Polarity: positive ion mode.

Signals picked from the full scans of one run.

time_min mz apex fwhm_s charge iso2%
7.89 245.892 9.1e0 14 - -
7.89 460.819 8.1e0 4 - -
7.89 152.979 5.1e0 10 - -
7.91 109.514 6.1e0 6 - -
7.91 108.024 5.1e0 12 - -
7.92 296.892 1.2e1 11 - -
7.92 297.079 1.0e1 6 - -
7.94 149.938 2.1e1 14 - -
7.94 459.813 1.2e1 13 - -
7.94 202.927 3.0e0 8 - -
7.96 146.963 1.2e1 16 - -
7.97 185.920 1.1e1 10 - -
7.97 263.857 9.5e0 11 - -
7.97 341.903 5.1e0 10 - -
7.99 114.957 2.2e1 10 - -
7.99 256.860 1.1e1 5 - -
7.99 100.894 6.1e0 11 - -
7.99 337.836 6.1e0 4 - -
8.03 109.972 2.4e1 88 - -
8.03 299.872 1.4e1 8 - -
8.04 111.975 1.2e1 9 - -
8.04 391.294 1.1e1 10 - -
8.04 184.925 1.0e1 10 - -
8.04 179.993 8.1e0 20 - -
8.06 298.862 2.4e1 6 - -
8.06 266.887 9.1e0 10 - -
8.06 183.925 7.8e0 7 - -
8.06 114.017 7.6e0 14 - -
8.06 375.841 7.1e0 10 - -
8.08 202.430 6.1e0 16 - -
8.09 135.974 1.6e1 11 - -
8.09 165.991 1.4e1 11 - -
8.09 289.851 1.4e1 10 - -
8.09 102.014 1.2e1 12 - -
8.09 244.895 6.7e0 10 - -
8.11 128.956 2.7e1 20 - -
8.11 113.019 2.6e1 7 - -
8.11 146.959 1.3e1 9 - -
8.11 255.855 1.2e1 9 - -
8.11 159.967 1.2e1 12 - -
